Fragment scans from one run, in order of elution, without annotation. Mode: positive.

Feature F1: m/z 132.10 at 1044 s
55.9349 ... 3%
61.9290 ... 8%
62.9285 ... 100%
63.9276 ... 3%
90.9023 ... 26%
90.9390 ... 7%
103.9553 ... 32%

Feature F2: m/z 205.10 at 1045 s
77.0364 ... 12%
79.0553 ... 4%
91.0505 ... 71%
91.0612 ... 17%
103.0580 ... 14%
105.0713 ... 23%
115.0550 ... 46%
117.0699 ... 35%
123.0774 ... 40%
128.0597 ... 26%
129.0675 ... 49%
131.0805 ... 26%
131.0889 ... 5%
141.0683 ... 11%
143.0842 ... 33%
145.1004 ... 100%
149.0204 ... 84%
169.0941 ... 44%
169.1070 ... 12%
176.0454 ... 12%
187.1160 ... 44%
205.0967 ... 26%

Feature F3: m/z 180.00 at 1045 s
108.0811 ... 100%

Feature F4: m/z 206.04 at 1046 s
70.0632 ... 7%
73.0277 ... 69%
78.0420 ... 7%
91.0535 ... 31%
92.0496 ... 61%
115.0776 ... 9%
118.0675 ... 100%
146.1030 ... 68%
160.1163 ... 20%
170.1108 ... 78%

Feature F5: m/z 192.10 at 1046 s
67.0579 ... 31%
72.9348 ... 49%
80.0518 ... 68%
91.0486 ... 100%
94.0744 ... 55%
105.0779 ... 59%
107.0761 ... 39%
120.0862 ... 84%
132.0899 ... 22%

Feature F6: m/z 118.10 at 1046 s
55.9313 ... 6%
57.9334 ... 4%
58.0649 ... 100%
58.9406 ... 3%
59.0713 ... 28%
59.9299 ... 13%
61.9271 ... 13%
71.9259 ... 13%
72.9374 ... 9%
76.9332 ... 19%
92.0564 ... 13%
98.9601 ... 7%
116.0541 ... 4%

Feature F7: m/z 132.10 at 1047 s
55.9347 ... 5%
61.9276 ... 4%
62.9279 ... 100%
62.9798 ... 3%
72.9239 ... 3%
73.9351 ... 3%
90.9028 ... 34%
91.0516 ... 4%
92.0593 ... 4%
103.9537 ... 26%

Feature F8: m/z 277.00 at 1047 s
56.9634 ... 31%
57.9318 ... 21%
69.0731 ... 17%
91.0582 ... 20%
105.0750 ... 43%
112.9945 ... 7%
152.9764 ... 34%
173.0543 ... 18%
173.1091 ... 27%
189.0015 ... 19%
231.0955 ... 100%
235.1644 ... 11%
235.1735 ... 32%
273.0420 ... 23%

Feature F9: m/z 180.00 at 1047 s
55.0129 ... 100%
59.9336 ... 35%
77.0352 ... 13%
91.0549 ... 100%
97.9356 ... 44%
108.0819 ... 78%
120.0932 ... 49%
137.9648 ... 18%

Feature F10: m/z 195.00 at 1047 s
65.0391 ... 11%
67.0534 ... 8%
77.0378 ... 31%
79.0552 ... 15%
81.0714 ... 4%
89.0611 ... 8%
91.0501 ... 4%
95.0473 ... 45%
105.0272 ... 4%
107.0892 ... 3%
121.0274 ... 44%
123.0803 ... 6%
128.0614 ... 3%
131.0812 ... 5%
135.0434 ... 3%
136.0409 ... 12%
139.0368 ... 6%
149.0583 ... 20%
149.1183 ... 7%
165.0661 ... 12%
167.0685 ... 100%
177.1297 ... 9%

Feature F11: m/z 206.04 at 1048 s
73.0294 ... 32%
81.0679 ... 9%
91.0570 ... 5%
116.0557 ... 21%
118.0754 ... 5%
124.0838 ... 17%
131.0820 ... 11%
146.1096 ... 79%
150.0255 ... 18%
164.0770 ... 57%
170.1044 ... 100%

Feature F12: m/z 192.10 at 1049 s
55.9550 ... 29%
59.9266 ... 15%
67.0575 ... 24%
72.9355 ... 74%
77.0365 ... 8%
79.0560 ... 17%
91.0522 ... 18%
105.0677 ... 59%
133.0562 ... 100%
192.1025 ... 67%

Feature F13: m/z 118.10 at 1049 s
55.9350 ... 3%
58.0656 ... 100%
59.0733 ... 29%
59.9305 ... 33%
61.9268 ... 39%
71.9312 ... 15%
72.9364 ... 12%
76.9298 ... 23%
76.9360 ... 4%
91.0563 ... 8%
116.0564 ... 7%

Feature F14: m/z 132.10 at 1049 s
55.9327 ... 7%
62.9277 ... 100%
63.9266 ... 5%
72.9373 ... 3%
89.9076 ... 3%
90.9023 ... 31%
102.9574 ... 3%
103.9552 ... 44%

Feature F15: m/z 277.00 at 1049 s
59.0481 ... 17%
96.9944 ... 44%
122.9704 ... 38%
127.8618 ... 51%
135.1156 ... 26%
173.0469 ... 89%
217.8660 ... 100%
231.0898 ... 69%
247.0520 ... 18%

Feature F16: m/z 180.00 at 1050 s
134.1063 ... 99%
137.9176 ... 89%
137.9712 ... 100%

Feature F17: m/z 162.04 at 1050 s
57.9479 ... 4%
58.9380 ... 3%
70.0660 ... 7%
72.0423 ... 11%
73.0277 ... 100%
88.0711 ... 5%
98.9630 ... 7%
99.9686 ... 6%
116.0706 ... 75%
117.0698 ... 5%
119.0853 ... 5%
131.0659 ... 3%
131.0708 ... 8%
132.0770 ... 5%
144.0625 ... 5%
146.0985 ... 11%

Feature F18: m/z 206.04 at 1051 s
73.0303 ... 46%
105.0649 ... 41%
115.0542 ... 100%
117.0706 ... 72%
131.0764 ... 15%
142.0720 ... 48%
145.0939 ... 96%
146.1036 ... 32%
170.1072 ... 70%

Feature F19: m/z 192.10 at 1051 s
59.9299 ... 61%
73.0271 ... 22%
91.0515 ... 12%
101.0635 ... 79%
119.0518 ... 43%
119.9556 ... 100%
133.0562 ... 75%
150.9078 ... 64%

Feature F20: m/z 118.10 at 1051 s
55.9328 ... 3%
57.9340 ... 3%
58.0643 ... 100%
59.0719 ... 27%
59.9319 ... 14%
61.9291 ... 14%
61.9344 ... 3%
71.9311 ... 10%
72.9367 ... 15%
76.9317 ... 26%
89.9391 ... 6%

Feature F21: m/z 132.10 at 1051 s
62.9287 ... 100%
90.9016 ... 34%
102.9510 ... 4%
103.9558 ... 26%

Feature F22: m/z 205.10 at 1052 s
65.0413 ... 29%
67.0565 ... 17%
77.0396 ... 34%
79.0553 ... 23%
91.0529 ... 63%
105.0649 ... 16%
115.0532 ... 53%
117.0685 ... 100%
123.0770 ... 53%
123.0896 ... 12%
128.0659 ... 35%
129.0722 ... 6%
130.0752 ... 18%
131.0827 ... 63%
141.0668 ... 12%
143.0878 ... 19%
145.0986 ... 57%
149.0257 ... 64%
154.0757 ... 19%
169.0979 ... 71%
187.1114 ... 21%
187.1452 ... 14%

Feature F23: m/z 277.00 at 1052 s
56.9621 ... 27%
59.0507 ... 5%
70.0662 ... 20%
91.0569 ... 6%
115.0051 ... 19%
116.0868 ... 6%
173.0465 ... 100%
177.1505 ... 24%
177.1608 ... 24%
204.8115 ... 9%
217.8658 ... 18%
229.0814 ... 37%
231.0981 ... 46%
235.1639 ... 19%
262.0687 ... 39%

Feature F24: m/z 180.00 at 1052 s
57.9361 ... 45%
73.0295 ... 100%
94.9784 ... 86%
137.9641 ... 69%

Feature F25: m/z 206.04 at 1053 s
73.0294 ... 100%
79.0552 ... 26%
91.0551 ... 84%
116.0533 ... 32%
144.0903 ... 70%

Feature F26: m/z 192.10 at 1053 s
192.1332 ... 100%

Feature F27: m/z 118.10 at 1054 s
57.9336 ... 5%
58.0649 ... 100%
59.0725 ... 41%
59.9302 ... 14%
61.9265 ... 23%
72.9381 ... 9%
76.9327 ... 23%
89.9042 ... 9%
89.9363 ... 4%

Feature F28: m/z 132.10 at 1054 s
55.9334 ... 9%
62.9274 ... 100%
72.9341 ... 11%
90.9014 ... 39%
103.9564 ... 20%
103.9669 ... 7%

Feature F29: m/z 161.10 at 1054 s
57.9355 ... 15%
77.0359 ... 56%
84.9618 ... 23%
91.0474 ... 18%
105.0713 ... 49%
114.9565 ... 41%
117.0728 ... 7%
146.0845 ... 100%

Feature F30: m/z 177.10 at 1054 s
57.9339 ... 18%
59.9294 ... 7%
73.0626 ... 6%
79.0518 ... 27%
91.0572 ... 7%
93.0670 ... 7%
94.8991 ... 100%
100.9532 ... 16%
107.0855 ... 2%
121.0280 ... 4%
121.0378 ... 5%
121.0999 ... 24%
135.9257 ... 83%
149.0217 ... 50%
177.0977 ... 6%

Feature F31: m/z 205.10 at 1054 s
67.0637 ... 28%
93.0710 ... 37%
101.0619 ... 17%
105.0684 ... 17%
115.0521 ... 41%
117.0728 ... 27%
121.0587 ... 9%
122.9765 ... 28%
123.0808 ... 100%
127.0601 ... 38%
145.1053 ... 20%
149.0266 ... 46%

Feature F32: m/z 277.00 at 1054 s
56.9630 ... 14%
81.0712 ... 22%
101.0563 ... 12%
115.0730 ... 19%
121.0883 ... 20%
127.8629 ... 51%
133.0895 ... 7%
135.9264 ... 42%
149.0485 ... 22%
149.1234 ... 15%
161.1323 ... 15%
173.0459 ... 48%
177.1563 ... 48%
179.0907 ... 16%
205.0972 ... 35%
205.1781 ... 43%
209.0529 ... 9%
217.8594 ... 36%
231.0968 ... 37%
235.1734 ... 28%
275.1849 ... 100%

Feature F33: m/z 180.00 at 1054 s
73.0264 ... 96%
78.9486 ... 100%
135.0925 ... 87%

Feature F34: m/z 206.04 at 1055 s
124.0819 ... 29%
165.0830 ... 100%

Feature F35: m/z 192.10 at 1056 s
73.0307 ... 48%
105.0743 ... 100%
121.0821 ... 46%
151.0569 ... 34%

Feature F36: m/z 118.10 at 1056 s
55.9335 ... 2%
58.0648 ... 100%
59.0723 ... 18%
59.9293 ... 24%
61.9254 ... 5%
61.9301 ... 6%
72.9382 ... 25%
76.9319 ... 22%

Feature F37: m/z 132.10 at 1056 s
55.9350 ... 7%
62.9282 ... 100%
72.9378 ... 2%
88.9412 ... 4%
89.9022 ... 4%
90.9028 ... 44%
103.9556 ... 28%

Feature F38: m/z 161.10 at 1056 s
74.9386 ... 15%
84.9566 ... 22%
105.0605 ... 49%
105.0779 ... 18%
119.0833 ... 39%
128.0606 ... 20%
133.0625 ... 44%
161.0993 ... 100%

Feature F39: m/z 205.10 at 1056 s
62.9832 ... 13%
65.0402 ... 18%
67.0505 ... 27%
79.0497 ... 10%
91.0536 ... 11%
121.0977 ... 6%
123.0798 ... 100%
149.0296 ... 7%
177.1382 ... 7%
205.1030 ... 24%

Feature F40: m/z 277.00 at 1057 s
87.0418 ... 16%
129.8824 ... 49%
135.9257 ... 51%
149.1176 ... 64%
173.0538 ... 17%
177.1504 ... 69%
191.0993 ... 48%
193.1007 ... 48%
217.8529 ... 77%
231.0910 ... 40%
235.8592 ... 100%
275.1804 ... 72%
275.2007 ... 65%

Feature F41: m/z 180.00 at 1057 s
73.0283 ... 32%
81.0749 ... 100%
120.0801 ... 81%

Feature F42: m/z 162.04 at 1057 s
57.9342 ... 11%
70.0633 ... 5%
72.0422 ... 7%
73.0277 ... 100%
88.0764 ... 6%
98.9606 ... 12%
116.0692 ... 86%
144.0697 ... 10%
146.1005 ... 14%
147.1081 ... 10%

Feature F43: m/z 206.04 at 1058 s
73.0279 ... 44%
165.0712 ... 100%

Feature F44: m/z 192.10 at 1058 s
90.9011 ... 84%
91.0525 ... 63%
101.0568 ... 66%
129.0629 ... 100%

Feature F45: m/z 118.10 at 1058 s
55.9352 ... 15%
57.9363 ... 5%
58.0653 ... 100%
58.9404 ... 3%
59.0719 ... 29%
59.9289 ... 19%
61.9283 ... 18%
72.9347 ... 20%
72.9406 ... 4%
76.9319 ... 34%

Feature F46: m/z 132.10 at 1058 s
55.9320 ... 7%
56.9405 ... 6%
61.9243 ... 6%
62.9284 ... 100%
72.0446 ... 2%
73.9354 ... 4%
90.9008 ... 30%
102.9542 ... 6%
103.9565 ... 23%
103.9658 ... 4%

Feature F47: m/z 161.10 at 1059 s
77.0374 ... 13%
84.9544 ... 42%
91.0478 ... 73%
91.0557 ... 22%
105.0739 ... 31%
115.0576 ... 16%
118.0413 ... 17%
119.0834 ... 100%
133.0688 ... 88%
146.0869 ... 18%

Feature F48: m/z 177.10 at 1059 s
57.9357 ... 13%
59.9302 ... 13%
67.0484 ... 4%
77.0366 ... 18%
79.0544 ... 27%
81.0707 ... 2%
91.0511 ... 38%
94.8985 ... 100%
95.0847 ... 9%
98.9612 ... 18%
100.9524 ... 2%
100.9595 ... 5%
101.0638 ... 7%
135.9268 ... 90%
149.0198 ... 37%

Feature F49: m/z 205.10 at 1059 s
73.0249 ... 19%
73.0684 ... 19%
77.0399 ... 39%
79.0506 ... 72%
91.0532 ... 53%
117.9500 ... 16%
117.9577 ... 8%
123.0730 ... 16%
123.0799 ... 100%
149.0197 ... 54%
161.1266 ... 19%
187.0782 ... 10%

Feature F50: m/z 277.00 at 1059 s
56.9642 ... 35%
59.0477 ... 21%
59.9279 ... 10%
112.9893 ... 43%
115.0084 ... 29%
115.0720 ... 57%
119.0502 ... 58%
172.8725 ... 70%
173.0419 ... 53%
187.1086 ... 73%
217.8570 ... 99%
275.1807 ... 100%

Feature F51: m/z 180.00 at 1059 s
65.0347 ... 24%
121.0895 ... 100%

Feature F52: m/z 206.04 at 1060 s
73.0282 ... 100%
81.0667 ... 46%
124.0796 ... 43%

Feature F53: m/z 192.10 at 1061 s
64.9276 ... 28%
73.0271 ... 30%
91.0555 ... 100%
93.0729 ... 67%
103.0563 ... 18%
133.0595 ... 81%

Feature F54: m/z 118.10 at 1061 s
55.9340 ... 12%
57.9367 ... 7%
58.0658 ... 100%
59.0731 ... 31%
59.9297 ... 22%
61.9263 ... 7%
71.9267 ... 4%
72.9359 ... 19%
76.9292 ... 11%
76.9370 ... 7%

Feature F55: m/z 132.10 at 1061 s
55.9348 ... 8%
61.9260 ... 7%
62.9283 ... 100%
63.9266 ... 3%
72.9331 ... 2%
73.9385 ... 6%
90.9026 ... 24%
102.9574 ... 4%
103.9571 ... 18%

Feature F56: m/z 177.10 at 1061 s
55.0548 ... 3%
57.9333 ... 12%
59.9308 ... 12%
65.0374 ... 5%
77.0387 ... 5%
79.0531 ... 3%
91.0582 ... 9%
94.8989 ... 100%
98.9611 ... 7%
100.9547 ... 15%
101.0663 ... 4%
135.9251 ... 91%
149.0226 ... 45%
149.0745 ... 7%

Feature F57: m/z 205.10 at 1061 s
57.0708 ... 12%
90.9755 ... 21%
93.0348 ... 21%
115.9668 ... 6%
119.0915 ... 18%
121.0620 ... 6%
123.0780 ... 100%
129.0626 ... 19%
149.0225 ... 27%
200.9992 ... 8%

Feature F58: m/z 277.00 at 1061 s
56.9633 ... 25%
57.0340 ... 25%
101.0607 ... 17%
127.8651 ... 19%
129.8728 ... 37%
173.0432 ... 59%
217.8720 ... 49%
231.0905 ... 100%

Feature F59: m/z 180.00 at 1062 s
59.0508 ... 62%
108.0724 ... 84%
152.0657 ... 100%

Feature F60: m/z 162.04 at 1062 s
58.9467 ... 3%
70.0655 ... 11%
72.0438 ... 8%
73.0271 ... 100%
88.0747 ... 2%
116.0699 ... 48%
131.0748 ... 4%
146.0754 ... 5%
146.0933 ... 8%
147.1008 ... 5%

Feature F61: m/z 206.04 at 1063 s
73.0247 ... 71%
146.1069 ... 100%

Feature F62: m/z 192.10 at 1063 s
192.0957 ... 100%
192.1348 ... 100%

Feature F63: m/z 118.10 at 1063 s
55.9354 ... 8%
58.0646 ... 100%
58.9532 ... 5%
59.0726 ... 22%
59.9299 ... 34%
61.9277 ... 18%
67.9347 ... 7%
72.9379 ... 25%
76.9306 ... 12%
76.9365 ... 12%

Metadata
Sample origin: Mus musculus
Instrument: ABI Sciex 5600 TripleTOF
Preparation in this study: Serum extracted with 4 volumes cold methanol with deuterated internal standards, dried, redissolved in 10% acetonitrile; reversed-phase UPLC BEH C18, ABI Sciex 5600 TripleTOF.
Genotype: wild type
Treatment: PCB126
Material: serum
Study: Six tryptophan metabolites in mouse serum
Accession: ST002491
